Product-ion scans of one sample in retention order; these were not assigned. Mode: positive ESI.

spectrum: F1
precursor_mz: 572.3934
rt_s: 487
peaks:
  99.048: 9
  109.106: 7
  110.072: 7
  127.081: 13
  133.103: 100
  134.107: 10
  149.102: 16
  153.095: 27
  153.132: 8
  171.099: 10
  189.113: 14
  213.147: 28
  231.158: 11
  235.141: 8

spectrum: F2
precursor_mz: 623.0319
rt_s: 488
peaks:
  289.943: 8
  331.952: 13
  351.958: 7
  393.969: 27
  413.976: 17
  415.972: 16
  455.986: 19
  457.980: 7
  475.991: 25
  477.988: 40
  540.006: 100
  541.010: 11
  558.016: 29
  623.032: 80

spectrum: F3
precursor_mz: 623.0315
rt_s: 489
peaks:
  289.941: 7
  331.952: 18
  351.959: 10
  393.968: 30
  413.973: 13
  415.971: 14
  455.986: 25
  457.981: 6
  475.989: 22
  477.989: 44
  540.005: 100
  541.008: 12
  558.016: 36
  623.032: 73

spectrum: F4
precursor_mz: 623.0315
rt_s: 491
peaks:
  289.942: 9
  331.952: 16
  351.959: 12
  393.968: 27
  413.978: 17
  415.972: 17
  455.985: 20
  457.978: 8
  475.993: 28
  477.990: 41
  540.006: 100
  541.006: 10
  558.017: 34
  623.033: 90

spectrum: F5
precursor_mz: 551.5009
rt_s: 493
peaks:
  315.164: 4
  401.229: 15
  549.229: 4
  549.317: 100

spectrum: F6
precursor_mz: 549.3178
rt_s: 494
peaks:
  137.139: 1
  165.089: 1
  179.068: 1
  253.143: 1
  315.153: 5
  316.155: 1
  333.165: 1
  370.185: 1
  401.228: 13
  402.228: 3
  403.236: 1
  530.422: 1
  531.417: 1
  549.318: 100

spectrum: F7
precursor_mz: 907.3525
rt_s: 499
peaks:
  119.088: 3
  198.976: 3
  247.163: 1
  281.195: 1
  472.116: 1
  515.193: 2
  516.204: 2
  689.237: 2
  739.443: 4
  767.466: 2
  768.284: 2
  886.351: 2
  886.401: 2
  907.351: 100

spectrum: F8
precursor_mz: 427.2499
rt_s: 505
peaks:
  179.002: 39
  197.011: 100
  198.991: 45
  213.007: 72
  214.988: 43
  217.003: 34
  229.002: 89
  231.017: 37
  232.997: 92
  233.997: 25
  247.011: 100
  265.072: 41
  281.068: 29
  427.253: 39

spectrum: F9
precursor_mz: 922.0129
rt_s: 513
peaks:
  145.024: 5
  198.976: 12
  208.921: 4
  378.771: 4
  490.998: 4
  510.194: 6
  523.480: 9
  537.486: 5
  553.104: 4
  589.098: 7
  753.446: 6
  754.469: 7
  918.589: 5
  922.015: 100

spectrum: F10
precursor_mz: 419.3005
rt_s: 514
peaks:
  129.102: 14
  166.090: 45
  167.088: 25
  172.925: 15
  177.095: 14
  207.912: 15
  225.227: 20
  237.120: 19
  266.074: 20
  299.256: 100
  301.116: 37
  313.274: 51
  314.270: 32
  417.325: 17

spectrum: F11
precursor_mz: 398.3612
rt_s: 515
peaks:
  100.047: 15
  100.081: 12
  103.040: 3
  109.102: 4
  110.110: 4
  128.037: 3
  128.073: 100
  128.141: 3
  138.053: 3
  142.127: 4
  146.080: 5
  179.111: 4
  198.920: 3
  283.117: 4

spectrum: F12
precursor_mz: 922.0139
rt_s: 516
peaks:
  110.074: 6
  167.060: 7
  195.002: 10
  234.078: 6
  285.255: 6
  309.059: 6
  323.143: 5
  437.323: 10
  459.297: 7
  537.483: 6
  551.511: 14
  553.042: 6
  753.457: 7
  922.014: 100

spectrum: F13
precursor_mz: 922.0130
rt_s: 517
peaks:
  109.091: 4
  159.076: 5
  190.100: 4
  198.975: 13
  211.205: 4
  213.057: 4
  215.133: 5
  371.828: 4
  454.945: 5
  537.490: 5
  552.502: 6
  637.323: 5
  753.461: 11
  922.015: 100

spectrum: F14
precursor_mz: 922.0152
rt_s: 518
peaks:
  190.901: 5
  198.977: 17
  258.158: 5
  284.809: 6
  399.877: 5
  507.154: 5
  523.481: 5
  554.037: 5
  619.282: 7
  677.984: 5
  753.475: 14
  754.474: 7
  789.983: 8
  922.017: 100

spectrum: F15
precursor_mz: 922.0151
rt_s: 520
peaks:
  99.031: 17
  393.161: 9
  509.191: 7
  523.460: 5
  531.171: 100
  532.174: 29
  533.170: 7
  637.364: 5
  753.471: 5
  783.261: 7
  784.278: 5
  901.339: 10
  902.350: 16
  922.006: 49

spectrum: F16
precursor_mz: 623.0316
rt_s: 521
peaks:
  289.941: 9
  331.950: 11
  351.952: 8
  393.970: 23
  413.974: 14
  415.971: 13
  455.987: 21
  457.981: 7
  475.992: 26
  477.988: 41
  540.004: 100
  541.011: 12
  558.017: 34
  623.032: 87

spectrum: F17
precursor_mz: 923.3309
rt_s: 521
peaks:
  119.083: 3
  195.005: 3
  393.159: 6
  531.170: 72
  532.081: 3
  532.176: 23
  533.177: 10
  551.506: 6
  753.478: 4
  767.483: 4
  789.962: 4
  824.313: 3
  902.347: 3
  923.331: 100

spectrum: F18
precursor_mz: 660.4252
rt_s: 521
peaks:
  111.084: 5
  123.085: 6
  133.102: 100
  134.106: 9
  137.101: 5
  147.082: 40
  148.084: 6
  149.100: 11
  153.092: 12
  155.106: 5
  171.101: 9
  213.127: 5
  319.189: 12
  523.466: 8

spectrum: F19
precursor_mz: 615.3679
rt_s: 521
peaks:
  103.077: 5
  105.072: 9
  107.090: 5
  133.103: 100
  134.106: 14
  147.082: 41
  148.117: 4
  149.097: 23
  150.096: 4
  153.089: 6
  191.101: 5
  195.095: 8
  241.157: 4
  363.167: 6

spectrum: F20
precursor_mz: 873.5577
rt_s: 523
peaks:
  99.087: 3
  285.239: 8
  301.120: 4
  415.176: 5
  471.243: 3
  523.469: 6
  527.300: 4
  537.479: 5
  618.327: 4
  631.334: 14
  632.322: 4
  645.337: 12
  646.346: 5
  873.559: 100

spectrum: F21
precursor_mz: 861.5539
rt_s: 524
peaks:
  149.061: 10
  163.117: 7
  219.173: 8
  415.174: 100
  416.174: 30
  471.233: 74
  472.239: 24
  527.297: 67
  528.304: 20
  563.227: 8
  581.239: 13
  619.289: 9
  675.352: 8
  732.418: 9

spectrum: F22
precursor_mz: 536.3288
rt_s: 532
peaks:
  147.118: 4
  253.041: 95
  254.046: 10
  271.052: 7
  282.278: 6
  309.103: 100
  310.106: 14
  327.115: 9
  365.166: 80
  366.169: 19
  383.177: 5
  421.230: 8
  422.230: 3

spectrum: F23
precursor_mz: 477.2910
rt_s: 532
peaks:
  147.119: 8
  177.013: 4
  253.041: 100
  254.044: 17
  271.052: 8
  309.103: 39
  310.107: 14
  327.115: 4
  328.126: 4
  365.166: 19
  366.170: 4

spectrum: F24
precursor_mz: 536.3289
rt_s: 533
peaks:
  147.119: 8
  177.012: 6
  253.042: 100
  254.049: 10
  255.049: 4
  271.051: 9
  282.278: 13
  309.103: 90
  310.106: 17
  327.117: 12
  365.169: 73
  366.168: 21
  383.177: 7
  421.223: 11

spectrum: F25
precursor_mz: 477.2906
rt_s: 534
peaks:
  109.105: 8
  123.045: 6
  147.118: 9
  163.071: 5
  173.126: 5
  177.011: 6
  185.138: 6
  253.044: 100
  254.046: 17
  271.060: 6
  309.103: 39
  310.105: 21
  365.162: 17
  366.163: 7

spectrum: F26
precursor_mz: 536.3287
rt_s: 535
peaks:
  253.042: 100
  254.049: 22
  271.056: 13
  282.279: 37
  309.047: 6
  309.103: 86
  310.107: 13
  327.111: 9
  336.808: 6
  363.168: 5
  365.166: 73
  366.173: 20
  383.176: 11
  421.231: 11

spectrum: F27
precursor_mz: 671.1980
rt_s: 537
peaks:
  403.165: 4
  467.107: 100
  468.111: 20
  469.104: 14

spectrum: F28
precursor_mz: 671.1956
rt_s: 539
peaks:
  119.086: 6
  128.142: 3
  237.999: 5
  252.004: 5
  262.033: 4
  282.045: 6
  403.159: 9
  467.108: 100
  468.110: 27
  469.106: 20
  470.105: 4

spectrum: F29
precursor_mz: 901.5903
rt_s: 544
peaks:
  195.004: 2
  299.254: 3
  300.263: 1
  313.272: 2
  314.274: 1
  537.478: 2
  538.490: 2
  631.319: 1
  645.347: 8
  646.347: 3
  647.355: 1
  659.362: 4
  660.364: 2
  901.586: 100

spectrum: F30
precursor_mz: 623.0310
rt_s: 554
peaks:
  289.941: 10
  331.953: 13
  351.958: 12
  393.970: 24
  413.976: 17
  415.971: 17
  455.986: 21
  457.978: 7
  475.992: 27
  477.989: 42
  540.005: 100
  541.008: 11
  558.015: 38
  623.033: 85

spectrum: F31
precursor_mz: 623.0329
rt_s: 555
peaks:
  289.942: 7
  331.952: 13
  351.958: 12
  393.970: 25
  413.974: 16
  415.971: 19
  455.986: 23
  475.993: 27
  477.988: 38
  478.987: 7
  540.005: 100
  541.008: 11
  558.016: 37
  623.032: 84

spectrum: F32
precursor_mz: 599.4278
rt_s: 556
peaks:
  120.020: 8
  124.092: 9
  158.153: 6
  181.080: 11
  190.904: 6
  191.095: 7
  197.079: 9
  271.105: 6
  296.124: 6
  347.153: 10
  581.413: 7
  582.424: 10
  596.594: 7
  599.427: 100

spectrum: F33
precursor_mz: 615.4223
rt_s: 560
peaks:
  123.084: 3
  177.054: 33
  179.091: 3
  182.081: 3
  214.055: 3
  245.112: 28
  246.118: 4
  263.123: 6
  393.296: 52
  394.299: 13
  409.290: 4
  513.208: 3
  513.347: 3
  615.421: 100

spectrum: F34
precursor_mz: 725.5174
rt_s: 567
peaks:
  109.106: 12
  209.082: 9
  239.233: 10
  299.254: 12
  313.277: 11
  469.274: 41
  483.300: 8
  497.309: 13
  537.486: 11
  538.481: 9
  551.498: 49
  552.509: 16
  559.407: 10
  725.516: 100

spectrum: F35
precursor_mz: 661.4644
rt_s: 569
peaks:
  151.108: 10
  195.100: 7
  223.093: 12
  251.123: 15
  295.149: 46
  495.196: 7
  495.262: 10
  499.350: 12
  514.342: 7
  515.367: 9
  543.402: 100
  544.401: 15
  545.396: 11
  661.473: 29

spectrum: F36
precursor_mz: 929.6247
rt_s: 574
peaks:
  195.001: 14
  198.980: 4
  211.096: 4
  295.172: 4
  300.261: 6
  314.276: 3
  599.407: 4
  613.471: 4
  645.319: 4
  659.358: 7
  661.380: 3
  688.395: 4
  759.537: 6
  929.620: 100

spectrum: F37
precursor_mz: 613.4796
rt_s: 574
peaks:
  137.059: 1
  237.114: 1
  245.115: 1
  257.097: 1
  282.279: 1
  361.199: 1
  394.301: 1
  471.342: 1
  472.340: 1
  484.428: 1
  541.456: 3
  569.494: 2
  570.487: 1
  613.481: 100

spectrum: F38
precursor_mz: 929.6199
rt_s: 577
peaks:
  111.078: 2
  127.024: 2
  195.007: 6
  299.261: 3
  341.299: 2
  342.301: 2
  343.306: 3
  565.533: 2
  645.346: 6
  659.363: 3
  673.387: 3
  674.376: 3
  687.391: 5
  929.622: 100

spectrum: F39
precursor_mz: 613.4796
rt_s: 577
peaks:
  110.043: 3
  125.082: 3
  174.138: 3
  181.084: 4
  196.079: 3
  204.894: 3
  245.112: 4
  267.118: 4
  333.164: 3
  361.199: 4
  471.343: 8
  472.348: 4
  557.431: 6
  613.477: 100

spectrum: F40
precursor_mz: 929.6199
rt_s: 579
peaks:
  136.101: 5
  165.060: 5
  177.094: 5
  195.002: 23
  198.976: 5
  279.106: 5
  430.089: 6
  566.536: 9
  593.490: 6
  645.357: 19
  646.355: 7
  687.387: 10
  759.510: 8
  929.614: 100

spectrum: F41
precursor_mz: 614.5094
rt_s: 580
peaks:
  135.088: 3
  147.118: 3
  163.119: 3
  166.103: 3
  219.176: 11
  229.982: 3
  259.165: 4
  292.119: 3
  292.924: 3
  338.122: 5
  445.205: 3
  472.376: 5
  569.471: 3
  614.513: 100

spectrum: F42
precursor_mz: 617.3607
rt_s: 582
peaks:
  149.063: 15
  218.121: 12
  219.176: 100
  220.179: 15
  259.165: 20
  260.173: 21
  336.123: 22
  353.133: 16
  369.114: 12
  540.009: 24
  614.428: 14
  614.505: 82
  615.512: 55
  615.568: 70

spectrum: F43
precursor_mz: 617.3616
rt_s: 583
peaks:
  123.045: 7
  219.176: 12
  259.166: 17
  333.061: 8
  334.064: 5
  521.218: 10
  522.228: 7
  540.001: 9
  614.434: 5
  614.506: 16
  615.424: 6
  615.469: 14
  615.524: 18
  615.576: 100

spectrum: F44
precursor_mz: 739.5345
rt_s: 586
peaks:
  177.075: 24
  198.974: 36
  285.237: 10
  299.259: 15
  300.264: 9
  483.291: 23
  497.311: 11
  523.471: 21
  524.486: 10
  551.493: 18
  565.520: 16
  585.447: 13
  586.445: 15
  739.533: 100

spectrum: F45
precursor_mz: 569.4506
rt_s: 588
peaks:
  137.058: 4
  207.105: 4
  256.262: 4
  266.173: 4
  282.275: 10
  283.280: 5
  311.309: 8
  312.252: 4
  312.314: 5
  319.168: 4
  328.337: 4
  512.378: 7
  567.436: 100
  569.456: 26

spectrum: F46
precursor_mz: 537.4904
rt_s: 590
peaks:
  167.031: 8
  193.087: 6
  256.266: 10
  281.295: 19
  282.278: 100
  283.276: 14
  299.295: 8
  318.799: 6
  343.818: 8
  365.165: 9
  381.802: 14
  408.790: 6
  426.795: 12
  453.782: 7

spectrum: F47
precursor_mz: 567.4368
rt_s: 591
peaks:
  267.091: 2
  281.295: 4
  282.278: 27
  283.281: 8
  284.288: 2
  299.311: 4
  309.332: 3
  310.227: 2
  310.309: 27
  311.310: 6
  315.153: 3
  327.335: 5
  513.383: 3
  567.437: 100

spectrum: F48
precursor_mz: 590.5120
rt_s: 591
peaks:
  161.066: 18
  175.077: 19
  193.126: 17
  197.084: 18
  309.327: 25
  310.309: 100
  311.306: 17
  405.286: 33
  487.373: 19
  517.468: 19
  587.456: 77
  587.547: 30
  588.471: 40
  588.522: 16

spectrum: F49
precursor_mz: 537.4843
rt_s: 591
peaks:
  163.151: 7
  179.104: 7
  253.049: 8
  256.261: 11
  282.278: 100
  283.280: 14
  299.311: 18
  311.277: 7
  336.804: 10
  354.810: 11
  365.168: 9
  382.799: 8
  426.801: 10
  499.271: 8

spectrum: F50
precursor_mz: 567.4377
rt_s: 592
peaks:
  107.086: 3
  195.104: 4
  201.168: 3
  207.107: 3
  209.082: 5
  281.293: 5
  282.281: 25
  283.285: 5
  310.308: 22
  311.312: 7
  327.335: 4
  467.352: 12
  469.338: 4
  567.438: 100

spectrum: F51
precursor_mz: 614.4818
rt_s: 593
peaks:
  109.069: 6
  179.180: 6
  193.119: 6
  223.099: 6
  297.127: 6
  427.343: 9
  471.350: 6
  472.344: 7
  484.422: 5
  559.393: 6
  569.486: 14
  570.436: 6
  597.448: 7
  614.480: 100

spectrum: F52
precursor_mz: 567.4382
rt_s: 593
peaks:
  163.076: 4
  202.166: 4
  281.294: 6
  282.280: 20
  283.279: 4
  309.324: 6
  310.308: 17
  311.317: 8
  327.331: 5
  445.366: 7
  446.372: 4
  467.347: 38
  468.348: 5
  567.437: 100

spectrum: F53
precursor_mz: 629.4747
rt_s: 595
peaks:
  175.075: 2
  219.096: 1
  256.264: 1
  261.145: 1
  377.189: 3
  378.189: 1
  391.302: 1
  393.297: 2
  541.447: 1
  583.429: 1
  583.490: 1
  585.483: 1
  627.450: 1
  629.475: 100

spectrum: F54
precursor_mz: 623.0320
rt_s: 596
peaks:
  193.160: 14
  289.942: 9
  319.189: 17
  331.952: 19
  393.965: 17
  413.971: 21
  415.970: 15
  455.983: 26
  475.995: 23
  477.991: 38
  540.005: 100
  540.997: 11
  558.009: 25
  623.032: 93

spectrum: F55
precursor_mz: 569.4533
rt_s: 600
peaks:
  193.084: 3
  236.138: 2
  282.288: 2
  284.291: 3
  310.311: 3
  311.303: 3
  312.327: 2
  341.138: 2
  467.349: 8
  468.361: 5
  471.347: 7
  486.370: 7
  567.437: 24
  569.452: 100

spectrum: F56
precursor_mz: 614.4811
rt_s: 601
peaks:
  183.109: 4
  193.041: 4
  211.084: 7
  253.141: 4
  323.270: 5
  328.328: 4
  331.186: 4
  362.152: 4
  417.284: 6
  555.271: 4
  557.438: 6
  560.398: 5
  611.495: 5
  614.485: 100

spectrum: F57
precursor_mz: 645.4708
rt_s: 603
peaks:
  125.072: 6
  136.088: 6
  137.128: 6
  269.092: 7
  293.159: 10
  304.125: 6
  363.201: 6
  473.397: 11
  571.451: 6
  584.356: 6
  585.446: 17
  607.417: 8
  643.580: 6
  645.474: 100

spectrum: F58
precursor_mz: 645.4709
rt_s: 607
peaks:
  123.044: 8
  223.093: 16
  251.128: 13
  329.152: 6
  437.316: 8
  499.336: 17
  514.367: 14
  515.360: 6
  521.416: 6
  543.400: 100
  544.404: 37
  599.438: 6
  643.455: 63
  645.473: 88

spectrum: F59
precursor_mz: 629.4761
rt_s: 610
peaks:
  207.060: 6
  223.088: 4
  301.051: 5
  323.154: 5
  353.192: 6
  393.295: 5
  499.368: 5
  527.361: 6
  563.466: 11
  573.410: 10
  574.410: 5
  585.434: 6
  627.459: 45
  629.475: 100

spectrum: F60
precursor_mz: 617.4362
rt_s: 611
peaks:
  123.047: 11
  172.119: 10
  184.951: 12
  197.083: 12
  285.249: 8
  362.200: 18
  413.972: 8
  540.000: 9
  549.459: 34
  550.455: 21
  613.490: 8
  614.486: 100
  615.487: 50
  615.575: 25

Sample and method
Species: Bacillus subtilis
Acquired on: maXis
Genotype: morphotype T
Strain: EA-CB0015
Project: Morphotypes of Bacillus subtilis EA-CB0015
